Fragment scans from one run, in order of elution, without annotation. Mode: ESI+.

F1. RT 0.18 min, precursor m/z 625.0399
strong (>30%): 622.0283 623.0305
medium (5-30%): 477.9875 540.0054 541.0076 558.0128
weak (<5%): 393.9704

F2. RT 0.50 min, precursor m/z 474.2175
strong (>30%): 86.0971 132.1014
medium (5-30%): 87.1043 129.1093 133.0623 134.1054 140.0239 202.0522 230.0644 240.1119 284.0841 346.1321
weak (<5%): 136.0784 257.0806

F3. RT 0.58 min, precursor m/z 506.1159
strong (>30%): 136.0749 165.0539 182.0793
medium (5-30%): 119.0504 123.0434 124.0458 137.0786 147.0423 183.0835 213.0165 227.0614 258.0745 341.0908 367.1086

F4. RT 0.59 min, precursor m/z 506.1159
strong (>30%): 136.0752 165.0543 182.0806
medium (5-30%): 119.0481 123.0440 137.0787 147.0426 164.9942 166.0565 183.0862 227.0660
weak (<5%): 91.0538 120.0508 148.0447

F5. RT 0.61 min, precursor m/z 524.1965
strong (>30%): 136.0757 165.0540 182.0812
medium (5-30%): 119.0475 123.0433 137.0783 147.0432 166.0577 183.0835

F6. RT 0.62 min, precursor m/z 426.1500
strong (>30%): 136.0757 165.0547 182.0813
medium (5-30%): 119.0490 123.0437 137.0782 147.0437 166.0575 183.0836

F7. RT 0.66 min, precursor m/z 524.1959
strong (>30%): 136.0756 165.0542 182.0807
medium (5-30%): 97.0319 113.0379 123.0453 130.0511 137.0762 147.0460 166.0596 177.0343 179.0482 307.0797 355.0664

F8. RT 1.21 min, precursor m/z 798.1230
strong (>30%): 160.0758
medium (5-30%): 161.0790 177.1020 622.0276

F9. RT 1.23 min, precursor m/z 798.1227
strong (>30%): 160.0759
medium (5-30%): 161.0787 177.1022 622.0261

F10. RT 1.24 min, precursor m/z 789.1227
strong (>30%): 151.0749 622.0267
medium (5-30%): 152.0774 168.1021 623.0302

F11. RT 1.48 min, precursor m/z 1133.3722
strong (>30%): 152.0569 284.0982
medium (5-30%): 153.0598 285.1012 567.1907

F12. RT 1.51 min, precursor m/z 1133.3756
strong (>30%): 152.0562 284.0979
medium (5-30%): 285.1021 567.1935 568.2013
weak (<5%): 154.0767 279.1015 286.1033 589.1735

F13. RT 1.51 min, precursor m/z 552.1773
strong (>30%): 152.0565
medium (5-30%): 109.0523 137.0488 153.0567 166.0590 171.0227 191.0119 250.0736 266.1135 279.1089 284.0993 292.0995 331.9682 543.1023

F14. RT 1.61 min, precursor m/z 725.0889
strong (>30%): 104.0713 622.0259
medium (5-30%): 84.0827 87.0460 105.0757 152.0574 278.9701 393.9051 558.0218 621.9220 623.0225 625.9001 643.9984 705.9855

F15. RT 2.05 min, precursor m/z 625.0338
strong (>30%): 622.0283 623.0303
medium (5-30%): 477.9876 540.0057 558.0144
weak (<5%): 393.9684 455.9875 541.0090

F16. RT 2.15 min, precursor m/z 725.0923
strong (>30%): 104.0703 622.0265
medium (5-30%): 87.0679 201.1259 266.9931 414.8710 462.4612 475.9763 481.3225 536.0817 540.0011 623.0211 626.2136 644.0172

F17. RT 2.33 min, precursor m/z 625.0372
strong (>30%): 622.0280 623.0309
medium (5-30%): 477.9879 540.0052 558.0151
weak (<5%): 393.9715 541.0071

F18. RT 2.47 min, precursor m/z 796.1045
strong (>30%): 118.0637 157.0764 175.0865 622.0245
medium (5-30%): 119.0667 153.0419 158.0566 163.0366 173.0465 176.0902 256.0802 344.9793 485.1340 497.4607

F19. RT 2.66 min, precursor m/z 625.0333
strong (>30%): 622.0284 623.0313
medium (5-30%): 477.9876 540.0049 558.0151
weak (<5%): 541.0069

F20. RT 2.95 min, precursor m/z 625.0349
strong (>30%): 622.0282 623.0308
medium (5-30%): 477.9872 540.0043
weak (<5%): 393.9709 455.9864 475.9922 541.0095 558.0146

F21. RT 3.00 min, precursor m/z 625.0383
strong (>30%): 622.0287 623.0314
medium (5-30%): 393.9709 477.9886 540.0056 541.0068 558.0155
weak (<5%): 475.9930

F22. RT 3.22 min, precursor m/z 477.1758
strong (>30%): 258.0672 276.0770
medium (5-30%): 86.0947 88.0390 112.0374 158.0258 162.0640 188.9837 195.0228 236.0912 242.1016 259.0833 294.0876 329.2493

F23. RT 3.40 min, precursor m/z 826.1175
strong (>30%): 188.0703 622.0280
medium (5-30%): 189.0732 205.0963 623.0300

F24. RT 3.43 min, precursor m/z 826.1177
strong (>30%): 188.0705 622.0291
medium (5-30%): 205.0966 623.0308
weak (<5%): 189.0734

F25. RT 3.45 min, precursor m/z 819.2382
strong (>30%): 188.0708 205.0970
medium (5-30%): 146.0597 189.0733 206.0998

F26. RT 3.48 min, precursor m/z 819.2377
strong (>30%): 188.0701 205.0968
medium (5-30%): 146.0577 189.0744 206.1009
weak (<5%): 207.1021

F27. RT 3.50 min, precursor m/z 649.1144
strong (>30%): 136.0610 188.0680 288.0373
medium (5-30%): 112.0475 162.0684 176.9899 190.0639 289.0384 306.0458 435.0990 447.1434 463.1252 496.0426 514.0599

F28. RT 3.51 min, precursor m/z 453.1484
strong (>30%): 188.0707
medium (5-30%): 146.0592 147.0619 159.0895 189.0725 205.0979
weak (<5%): 144.0814

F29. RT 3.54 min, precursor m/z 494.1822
strong (>30%): 188.0707
medium (5-30%): 138.0551 144.0806 146.0588 148.0612 159.0900 189.0725 205.0972 290.0916
weak (<5%): 102.0543 226.0734

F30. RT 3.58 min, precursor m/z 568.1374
strong (>30%): 177.0328 231.0430 243.0452
medium (5-30%): 136.0403 167.0495 168.0118 185.1629 188.0687 193.0698 232.0437 235.0140 245.0553 271.0171 421.0811

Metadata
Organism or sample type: Solanum tuberosum
Acquired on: maXis Impact
Study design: Metabolites of potato tubers were profiled by C18 LC-MS/MS in positive mode. Six potato types with white, red or purple flesh were compared after six processing methods (raw, baked, fried, chipped, microwaved, steamed), with three replicates each.
Preparation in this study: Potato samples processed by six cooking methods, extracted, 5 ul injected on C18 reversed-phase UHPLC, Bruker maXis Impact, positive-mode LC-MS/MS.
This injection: treatment: raw (unprocessed); flesh color: Purple; method: C18 reversed-phase, positive polarity, maXis Impact; strain: Purple Majesty; material: potato tuber
Project: Potato Metabolites - C18-LC-MS/MS - Positive Polarity
Tags: Potato metabolites
Accession: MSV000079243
